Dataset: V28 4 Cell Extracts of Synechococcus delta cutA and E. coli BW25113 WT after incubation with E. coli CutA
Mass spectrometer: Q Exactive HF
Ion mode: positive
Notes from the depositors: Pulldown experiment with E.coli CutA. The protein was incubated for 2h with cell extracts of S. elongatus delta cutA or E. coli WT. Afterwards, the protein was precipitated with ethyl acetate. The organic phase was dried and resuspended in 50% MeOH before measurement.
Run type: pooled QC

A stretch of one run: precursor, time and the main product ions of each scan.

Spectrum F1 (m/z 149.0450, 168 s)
65.039(144), 72.952(116), 73.047(485), 75.027(229), 91.058(1000), 93.037(469)
93.070(148), 107.087(160), 121.028(603), 121.039(166), 149.045(704)

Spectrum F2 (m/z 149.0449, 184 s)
65.039(226), 73.048(471), 75.027(301), 86.111(109), 91.058(1000), 93.037(521)
93.070(227), 115.971(188), 118.124(125), 121.029(938), 121.039(184), 149.045(579)

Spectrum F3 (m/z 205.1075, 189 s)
153.003(130), 155.019(202), 171.014(1000), 197.066(207)

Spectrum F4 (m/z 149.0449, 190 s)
65.039(267), 73.047(391), 75.026(250), 91.058(820), 93.037(344), 107.085(149)
121.029(1000), 121.038(172), 149.044(644)

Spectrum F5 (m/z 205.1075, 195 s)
153.004(117), 155.019(259), 171.014(1000), 197.066(212)

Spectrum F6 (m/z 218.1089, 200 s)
194.943(14), 202.078(19), 203.085(424), 218.109(1000)

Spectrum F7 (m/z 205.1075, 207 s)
153.003(122), 155.019(259), 171.014(1000), 197.066(219)

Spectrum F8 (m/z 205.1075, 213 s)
153.003(125), 155.019(230), 171.014(1000), 197.066(195)

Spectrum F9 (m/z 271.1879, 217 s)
87.004(53), 97.101(51), 108.045(106), 156.011(166), 220.152(54), 224.884(60)
271.188(1000)

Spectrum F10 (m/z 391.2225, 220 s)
74.097(144), 134.917(30), 224.872(40), 228.103(54), 272.091(674), 290.102(1000)

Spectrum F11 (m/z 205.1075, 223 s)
153.003(118), 155.019(234), 171.014(1000), 197.066(180)

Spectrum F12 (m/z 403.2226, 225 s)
74.097(197), 131.954(34), 224.889(51), 284.091(1000), 302.101(417)

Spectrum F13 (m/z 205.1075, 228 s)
137.008(31), 153.003(118), 155.019(236), 171.014(1000), 197.066(178)

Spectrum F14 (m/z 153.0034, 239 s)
69.070(970), 79.054(548), 81.070(378), 83.050(441), 93.070(835), 95.085(397)
97.065(755), 107.086(1000), 109.101(700), 125.096(419), 135.081(430), 135.117(580)
144.898(386), 153.003(376)

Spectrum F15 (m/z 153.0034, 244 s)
69.071(590), 74.928(292), 79.055(301), 81.071(640), 83.049(475), 85.900(340)
93.070(476), 95.086(446), 96.000(311), 97.065(667), 99.012(265), 107.086(1000)
109.102(388), 111.081(372), 125.097(375), 135.080(290), 135.117(453), 153.004(430)

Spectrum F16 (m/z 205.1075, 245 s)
153.003(123), 155.019(221), 171.014(1000), 197.066(191)

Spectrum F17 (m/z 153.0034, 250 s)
53.075(412), 53.083(364), 55.055(585), 69.070(1000), 79.055(379), 81.070(551)
83.050(536), 93.070(713), 95.086(588), 97.065(588), 107.086(777), 109.101(642)
111.044(445), 111.080(583), 135.117(466), 153.003(469)

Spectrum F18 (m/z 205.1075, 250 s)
153.003(120), 155.019(223), 171.014(1000), 179.055(31), 197.066(183)

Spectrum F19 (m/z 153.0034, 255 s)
69.070(1000), 79.055(498), 88.939(432), 93.070(591), 95.086(448), 97.065(519)
107.086(957), 111.080(398), 135.115(404), 153.004(491)

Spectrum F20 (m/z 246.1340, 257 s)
60.020(49), 67.097(47), 87.941(50), 100.075(58), 153.003(90), 155.019(173)
171.014(1000), 179.056(66), 197.066(476), 222.143(110), 223.118(120)

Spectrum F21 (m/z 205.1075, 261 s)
153.003(123), 155.019(215), 171.014(1000), 197.066(189)

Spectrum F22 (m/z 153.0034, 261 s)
67.055(421), 67.921(368), 69.070(901), 83.049(428), 89.959(404), 91.990(408)
93.070(903), 95.086(436), 97.065(982), 107.086(1000), 109.101(472), 111.080(490)
125.096(599), 135.117(849), 153.003(687)

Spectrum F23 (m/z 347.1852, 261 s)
101.074(53), 130.118(66), 186.103(224), 187.075(833), 199.073(56), 219.101(678)
269.152(195), 280.755(63), 315.159(1000), 329.172(116), 347.183(615)

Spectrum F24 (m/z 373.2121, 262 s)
74.097(137), 268.097(1000), 286.107(253), 300.122(33)

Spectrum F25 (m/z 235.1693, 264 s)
57.070(414), 61.034(53), 81.070(61), 109.102(57), 121.101(61), 179.107(322)
235.168(1000)

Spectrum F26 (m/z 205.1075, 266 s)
123.080(160), 137.008(31), 153.003(128), 155.019(240), 171.014(1000), 187.111(43)
197.066(203)

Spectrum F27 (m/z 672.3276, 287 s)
268.096(1000), 286.107(301), 303.319(42), 314.137(122), 433.262(35)

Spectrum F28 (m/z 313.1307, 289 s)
212.107(59), 213.114(113), 224.087(31), 240.103(180), 241.109(465), 257.105(37)
268.096(829), 284.089(40), 285.099(263), 285.133(31), 286.107(236), 298.108(46)
313.130(1000)

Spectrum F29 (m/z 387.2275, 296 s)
74.097(128), 83.050(34), 175.016(65), 222.793(34), 268.097(1000), 286.107(235)
331.132(95)

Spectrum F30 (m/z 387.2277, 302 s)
74.097(138), 175.014(33), 198.199(31), 222.796(42), 222.816(35), 268.096(1000)
286.107(276)

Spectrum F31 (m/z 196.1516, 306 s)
61.011(73), 62.990(37), 73.047(54), 79.022(79), 81.070(134), 91.058(1000)
93.037(84), 105.073(120), 107.053(115), 167.993(37), 173.135(273)

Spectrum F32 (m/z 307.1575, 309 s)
95.086(57), 197.011(298), 198.991(167), 211.834(50), 213.006(415), 214.986(573)
221.961(110), 221.982(62), 225.042(149), 229.001(1000), 230.981(60), 232.996(174)
239.059(118), 241.038(169), 247.013(239), 248.990(80), 255.053(139), 257.033(249)
267.793(55), 289.181(394), 289.214(100), 307.155(80)

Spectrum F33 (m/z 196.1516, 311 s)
61.011(75), 73.047(72), 75.026(35), 79.021(68), 81.070(135), 91.058(1000)
93.037(61), 105.073(111), 107.053(116), 117.073(36), 145.105(32), 173.135(317)
196.151(31)

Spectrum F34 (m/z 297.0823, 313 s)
57.071(86), 67.055(40), 69.070(40), 73.047(151), 81.070(41), 83.086(41)
91.058(297), 95.086(48), 109.101(37), 223.863(38), 225.042(138), 229.001(30)
265.021(66), 266.999(344), 281.051(145), 283.030(1000)

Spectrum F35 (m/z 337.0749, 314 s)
85.045(60), 337.074(1000)

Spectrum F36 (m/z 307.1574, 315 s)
57.071(41), 81.070(42), 197.012(295), 198.991(174), 213.006(350), 214.986(522)
221.009(143), 225.043(122), 229.001(1000), 230.980(100), 232.996(221), 239.057(138)
241.036(112), 247.012(286), 248.990(59), 255.054(116), 257.031(192), 275.045(39)
307.155(86)

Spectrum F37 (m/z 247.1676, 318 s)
57.071(46), 71.086(45), 107.085(33), 124.087(1000), 148.087(47), 165.091(522)
247.169(128)

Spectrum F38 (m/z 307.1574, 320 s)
197.011(230), 198.991(153), 213.006(285), 214.986(507), 223.911(48), 225.042(131)
228.976(41), 229.001(1000), 230.980(72), 232.996(169), 239.058(112), 241.037(117)
247.012(253), 248.990(58), 255.053(140), 257.033(211), 267.090(40), 275.042(46)
307.156(79)

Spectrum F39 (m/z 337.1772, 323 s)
55.948(34), 59.964(38), 130.927(37), 139.075(37), 165.918(34), 224.855(53)
328.818(36), 334.039(35), 337.176(1000)

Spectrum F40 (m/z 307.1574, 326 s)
197.011(220), 198.991(167), 210.992(31), 213.006(358), 214.986(552), 217.001(30)
225.043(129), 229.001(1000), 230.981(99), 231.016(42), 232.996(184), 233.153(59)
239.059(108), 241.038(133), 247.012(253), 248.991(71), 255.053(122), 257.033(222)
267.089(44), 275.043(57), 283.085(60), 307.156(114)
